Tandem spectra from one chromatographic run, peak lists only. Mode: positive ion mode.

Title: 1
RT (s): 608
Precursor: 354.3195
Product m/z,I(rel)
83.022,6
85.106,7
86.093,7
103.060,5
131.090,6
147.084,8
151.143,6
158.971,9
166.067,5
168.987,6
184.073,100
185.084,15
215.957,4
235.927,8
240.097,5
251.004,5
254.241,5
264.269,54
265.258,6
265.284,6
272.884,5
296.256,5
314.288,7
315.255,5
322.262,7
330.832,6
331.296,7
332.305,16
333.865,5
342.769,4
343.285,23
343.790,22
352.136,5
352.207,5
354.316,14

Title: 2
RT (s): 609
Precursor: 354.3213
Product m/z,I(rel)
77.006,7
85.043,5
91.054,6
93.036,7
113.027,7
133.978,6
135.087,4
145.106,7
153.096,4
158.025,4
164.113,5
181.132,8
184.073,100
185.075,8
229.934,10
231.218,4
248.213,5
256.266,6
264.266,62
265.268,5
307.812,5
328.821,5
331.299,18
332.317,11
343.288,27
343.787,7
344.291,5
349.329,5
354.326,29

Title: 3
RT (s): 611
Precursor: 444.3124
Product m/z,I(rel)
83.084,4
111.080,5
115.967,7
148.038,9
152.071,4
164.071,23
166.041,4
177.163,5
237.077,4
253.798,5
264.191,4
276.198,57
277.199,23
277.970,7
284.248,5
295.282,5
333.823,5
337.197,4
339.229,7
340.225,5
364.954,4
368.240,5
380.863,6
385.230,5
399.771,4
400.706,4
405.247,4
405.313,5
420.057,4
420.182,4
426.291,4
437.733,4
441.187,6
442.318,7
442.796,5
444.310,100

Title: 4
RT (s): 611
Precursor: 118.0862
Product m/z,I(rel)
76.934,4
118.087,100

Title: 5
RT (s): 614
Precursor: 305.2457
Product m/z,I(rel)
113.059,6
145.189,6
191.177,5
192.915,5
217.882,4
218.869,4
240.021,3
241.929,5
244.989,6
275.109,4
289.190,5
302.069,4
303.088,4
305.249,100

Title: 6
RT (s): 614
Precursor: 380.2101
Product m/z,I(rel)
131.000,16
140.985,21
142.982,33
143.005,17
152.992,25
167.011,19
170.995,16
174.989,61
181.014,15
181.052,14
184.983,19
189.005,36
190.997,20
193.058,12
195.070,13
199.027,34
203.018,22
205.050,11
213.043,18
215.043,13
217.038,11
237.116,12
239.058,13
241.071,16
255.088,11
267.090,14
283.122,13
335.160,20
337.166,24
339.186,72
341.178,30
355.193,24
357.192,100
358.197,33
359.192,42
378.245,18

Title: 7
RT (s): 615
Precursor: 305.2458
Product m/z,I(rel)
95.084,4
121.105,4
212.236,3
214.869,3
257.210,4
305.244,100

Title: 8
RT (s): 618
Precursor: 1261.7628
Product m/z,I(rel)
126.054,4
138.057,6
186.076,21
204.087,37
205.088,4
366.140,100
367.141,15
368.142,4
1261.757,13

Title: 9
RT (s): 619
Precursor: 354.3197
Product m/z,I(rel)
77.006,8
85.103,10
103.058,6
107.083,7
115.965,10
126.004,12
140.153,13
147.079,11
161.100,8
184.074,100
185.076,15
186.079,8
188.080,9
197.146,14
205.993,7
208.205,7
256.264,9
264.264,65
265.274,14
272.889,7
294.156,7
296.277,8
303.270,7
313.296,16
322.764,12
330.241,11
330.823,8
331.241,8
331.305,29
331.909,8
332.047,8
332.296,9
333.304,13
343.275,36
343.708,8
343.792,22

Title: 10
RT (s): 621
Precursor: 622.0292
Product m/z,I(rel)
85.099,2
125.989,3
146.111,4
182.966,4
204.156,3
204.943,3
228.903,3
240.110,3
245.943,6
269.936,3
279.951,2
302.979,3
312.261,2
315.973,3
329.957,4
343.212,2
344.712,3
349.245,3
393.972,3
415.969,3
433.764,5
444.740,3
465.332,2
470.319,3
470.739,5
475.997,4
481.316,3
488.718,3
540.003,4
548.278,3
578.805,3
582.166,3
619.294,2
619.368,15
620.353,2
622.028,100

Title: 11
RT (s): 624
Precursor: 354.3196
Product m/z,I(rel)
79.052,11
100.067,11
109.099,12
111.118,17
113.019,12
117.072,23
121.068,15
125.000,9
131.088,10
132.094,8
133.971,10
184.074,88
201.925,11
203.124,11
240.087,8
251.281,16
256.018,8
264.240,15
264.268,100
265.268,9
292.802,13
306.839,8
313.302,27
331.243,9
331.295,45
331.846,20
343.790,21
344.302,19
349.311,6

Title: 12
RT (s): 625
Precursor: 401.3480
Product m/z,I(rel)
109.068,5
109.101,100
127.118,12
137.010,6
137.136,9
157.014,6
173.037,5
175.110,11
184.075,27
231.216,6
275.261,5
315.273,6
318.948,6
321.798,6
323.274,8
341.136,6
357.238,8
358.691,7
359.101,8
359.232,6
363.278,6
365.341,12
366.327,6
367.350,9
377.224,6
380.252,6
381.327,5
383.329,17
384.352,10
389.254,10
390.183,7
390.253,7
390.279,9
398.850,6
399.320,14
401.342,45

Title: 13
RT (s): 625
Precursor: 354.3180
Product m/z,I(rel)
82.941,7
86.097,12
95.015,22
117.076,12
125.001,9
131.090,19
133.084,9
133.969,11
140.983,8
147.078,11
183.034,11
184.076,52
196.213,10
210.971,10
212.937,11
240.096,10
243.208,10
245.894,10
264.268,62
265.281,18
274.816,11
294.223,14
298.878,9
312.183,10
316.027,9
316.801,12
319.879,9
331.304,100
332.303,14
333.059,16
333.789,12
334.087,9
340.695,9
344.361,11
348.822,9
354.317,42

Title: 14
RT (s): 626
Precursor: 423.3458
Product m/z,I(rel)
121.104,6
162.947,5
179.976,5
184.028,5
184.070,14
190.998,5
194.995,5
199.032,6
222.063,7
241.051,6
241.888,4
255.058,6
258.039,5
258.976,6
263.256,5
265.138,4
280.044,5
291.121,4
313.941,4
327.224,5
338.173,3
361.819,4
369.823,8
379.777,5
384.802,3
398.204,3
402.826,4
421.253,2
423.344,100

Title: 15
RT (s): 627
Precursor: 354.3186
Product m/z,I(rel)
75.026,6
77.004,7
79.022,8
83.085,7
85.047,6
86.094,8
95.016,14
115.962,7
131.091,9
166.016,7
176.927,8
184.074,100
185.074,6
229.191,6
264.266,52
265.157,5
265.274,7
266.990,7
273.252,8
305.136,7
310.320,7
313.298,17
314.291,5
330.807,5
331.298,55
331.412,8
331.997,10
332.297,6
332.700,6
337.812,5
343.290,17
343.665,9
343.786,6
343.842,6
351.834,8
354.322,43

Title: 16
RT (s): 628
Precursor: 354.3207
Product m/z,I(rel)
75.026,11
77.004,13
95.017,25
99.062,22
109.075,12
109.104,16
113.130,11
116.057,16
124.999,22
131.045,14
131.089,13
179.011,11
183.863,10
184.074,100
205.148,11
223.164,13
254.251,12
256.266,11
262.898,16
264.269,24
265.284,23
265.925,11
266.889,13
271.834,13
275.835,10
311.194,11
331.304,62
332.316,16
333.297,12
335.036,14
343.228,16
343.285,14
343.790,38
349.311,15
351.829,13
354.322,61

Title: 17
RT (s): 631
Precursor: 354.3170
Product m/z,I(rel)
86.988,6
99.063,12
107.052,19
125.000,24
129.073,10
139.126,8
139.146,14
161.103,8
171.121,8
184.029,12
184.075,100
185.078,8
226.257,13
264.268,74
272.056,14
311.068,8
313.276,7
324.134,11
331.314,38
331.370,12
332.304,20
349.323,6
351.845,10
352.200,15

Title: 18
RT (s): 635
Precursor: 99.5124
Product m/z,I(rel)
79.998,31
87.005,23
88.006,66
88.038,12
88.081,10
97.011,100

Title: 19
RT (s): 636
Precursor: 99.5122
Product m/z,I(rel)
88.005,29
97.010,100
98.007,39

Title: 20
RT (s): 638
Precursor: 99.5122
Product m/z,I(rel)
79.001,34
92.947,42
97.010,100

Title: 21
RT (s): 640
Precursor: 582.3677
Product m/z,I(rel)
95.087,10
124.998,10
127.039,6
187.077,5
189.958,5
211.089,7
212.128,5
244.982,5
258.164,6
281.001,5
287.138,5
287.689,6
298.274,5
299.142,33
299.907,5
300.140,13
328.188,5
388.695,5
400.221,5
401.216,5
413.291,7
415.767,5
420.194,7
442.964,5
445.070,5
456.281,5
476.379,5
478.186,5
504.353,5
543.100,5
548.215,6
551.646,5
558.792,8
580.305,5
580.366,19
582.367,100

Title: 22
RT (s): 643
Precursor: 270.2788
Product m/z,I(rel)
77.943,5
83.087,12
112.119,6
137.047,9
181.159,6
187.989,6
194.094,5
196.977,6
197.051,5
209.115,8
222.037,5
245.918,5
270.277,100

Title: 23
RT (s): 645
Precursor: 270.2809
Product m/z,I(rel)
125.965,6
225.082,7
267.278,11
270.281,100

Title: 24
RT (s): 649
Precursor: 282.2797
Product m/z,I(rel)
84.079,12
185.025,9
187.074,10
228.078,8
233.899,26
245.216,7
256.175,11
259.897,7
261.892,8
276.917,7
279.909,12
282.282,100

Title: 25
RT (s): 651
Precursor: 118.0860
Product m/z,I(rel)
97.020,5
118.086,100

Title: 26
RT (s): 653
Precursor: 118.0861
Product m/z,I(rel)
106.965,3
118.086,100

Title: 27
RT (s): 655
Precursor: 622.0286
Product m/z,I(rel)
125.943,4
133.973,8
188.987,8
189.007,5
206.965,6
209.940,8
243.907,5
244.930,5
254.918,5
259.075,5
266.924,6
268.943,5
269.942,5
284.267,6
305.941,5
331.928,6
340.102,6
352.963,6
353.874,6
374.033,5
392.974,6
433.986,6
447.204,6
475.992,8
477.991,6
539.977,5
540.021,17
563.098,6
573.361,6
587.644,5
594.661,6
617.914,6
619.367,33
619.413,18
620.358,5
622.030,100

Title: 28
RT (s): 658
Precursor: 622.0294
Product m/z,I(rel)
102.907,4
104.108,4
133.967,4
157.102,4
164.956,5
181.956,5
184.058,4
199.127,4
204.953,4
226.936,4
245.937,4
264.226,4
276.847,5
292.928,4
309.938,4
331.955,5
332.957,5
349.964,4
351.300,6
357.132,4
436.267,5
455.987,9
475.956,4
477.772,5
494.015,5
530.113,8
540.015,8
558.035,10
560.322,5
573.360,4
618.453,5
619.364,7
619.405,4
620.367,5
620.463,11
622.031,100

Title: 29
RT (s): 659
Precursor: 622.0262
Product m/z,I(rel)
81.087,3
104.104,4
118.074,4
184.077,3
189.013,3
214.988,3
221.123,4
227.929,5
228.910,5
233.167,4
240.902,5
243.945,4
247.935,5
269.862,3
282.276,4
285.946,4
287.947,4
289.947,3
314.223,4
317.125,3
331.957,3
351.963,5
382.753,3
413.981,3
455.995,5
476.760,3
506.360,5
540.002,9
540.998,5
553.446,3
558.018,4
575.064,4
619.405,7
620.428,13
620.474,9
622.027,100

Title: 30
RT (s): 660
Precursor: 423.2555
Product m/z,I(rel)
107.965,9
132.994,9
153.021,12
157.009,14
159.799,9
172.033,9
174.987,38
175.995,9
176.984,10
177.010,27
178.921,10
187.028,17
189.008,27
190.998,12
195.067,12
199.028,13
222.079,11
269.092,9
331.297,9
341.192,10
359.210,33
361.211,18
377.166,10
377.220,69
377.707,10
378.225,26
379.210,18
382.224,31
383.226,13
395.232,100
396.235,28
397.223,12
400.236,34
401.234,14
418.236,13
423.253,14

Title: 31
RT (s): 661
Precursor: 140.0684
Product m/z,I(rel)
116.970,35
118.967,11
140.070,100

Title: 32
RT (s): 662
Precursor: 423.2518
Product m/z,I(rel)
112.988,12
131.000,16
153.020,34
158.998,14
167.035,25
170.997,20
174.987,26
176.987,16
179.038,11
185.019,13
187.032,15
189.003,40
203.018,25
249.044,11
258.095,11
268.114,12
269.113,12
285.124,15
290.938,13
295.117,11
321.142,11
340.189,11
341.210,13
359.203,35
377.223,100
378.224,18
379.221,29
382.227,13
395.233,68
396.236,28
397.237,16
400.083,11
400.238,42
401.239,19
402.235,12
421.235,14

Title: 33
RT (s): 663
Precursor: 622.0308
Product m/z,I(rel)
97.058,3
145.015,3
168.979,4
185.950,3
245.932,3
246.924,4
247.931,5
272.085,3
287.943,3
290.112,3
290.932,4
291.937,3
292.924,6
311.842,3
320.289,5
321.293,3
332.934,3
362.319,3
373.966,5
396.948,3
413.976,3
454.540,3
475.998,3
483.428,3
530.934,3
539.344,4
540.004,10
558.021,4
559.027,3
576.364,4
585.322,4
619.318,4
619.390,4
620.369,9
620.413,14
622.029,100

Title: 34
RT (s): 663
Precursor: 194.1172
Product m/z,I(rel)
135.041,13
139.111,9
167.073,8
170.944,9
172.998,9
194.121,100

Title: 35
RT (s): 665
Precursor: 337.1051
Product m/z,I(rel)
284.979,4
298.311,100
299.316,15
337.106,13

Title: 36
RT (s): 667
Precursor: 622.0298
Product m/z,I(rel)
87.043,12
117.090,5
163.968,6
204.099,5
205.969,5
206.973,5
227.926,5
228.932,4
232.985,4
245.942,6
246.921,6
268.934,4
291.909,6
303.098,5
331.966,5
332.936,4
349.960,4
351.959,4
352.947,4
393.968,6
420.273,5
437.391,4
455.990,9
477.996,6
488.518,5
489.546,7
504.570,4
513.584,4
521.367,5
541.001,4
559.650,5
619.283,5
619.365,16
620.369,10
620.462,5
622.029,100

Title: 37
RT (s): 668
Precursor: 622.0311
Product m/z,I(rel)
81.074,3
87.043,25
88.046,6
111.115,4
113.056,3
117.090,7
123.997,3
135.047,4
138.986,3
157.124,3
160.108,9
168.077,5
175.130,6
185.948,4
203.134,3
207.986,3
233.176,7
248.916,6
252.936,4
269.243,4
271.929,3
280.187,4
291.941,7
292.925,3
305.709,4
309.952,5
371.967,4
481.712,4
497.773,3
498.101,3
540.006,13
559.023,4
605.564,4
619.375,6
619.849,4
622.033,100

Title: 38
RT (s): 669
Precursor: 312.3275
Product m/z,I(rel)
79.056,7
84.087,7
99.115,10
111.043,5
113.137,9
135.117,8
153.130,7
181.156,7
195.176,8
212.197,8
223.211,6
229.082,9
247.944,8
253.182,5
269.281,7
270.240,5
270.284,7
293.284,8
312.328,100

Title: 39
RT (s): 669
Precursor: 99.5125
Product m/z,I(rel)
88.004,38
90.509,38
97.009,45
97.510,32
99.512,100

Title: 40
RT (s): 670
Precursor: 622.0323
Product m/z,I(rel)
87.043,40
104.108,7
108.086,6
113.136,7
117.092,6
121.027,8
145.085,10
157.125,8
159.139,7
189.131,6
208.971,6
209.032,7
210.969,14
231.163,6
243.882,8
245.937,21
248.914,8
249.131,6
251.909,7
254.934,7
262.947,6
273.021,6
329.959,7
351.932,7
393.966,10
450.476,6
475.418,6
475.985,8
481.433,6
515.321,6
540.003,16
613.200,8
619.361,28
620.365,12
620.465,7
622.027,100

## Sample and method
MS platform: maXis
Run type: pooled QC
Dataset: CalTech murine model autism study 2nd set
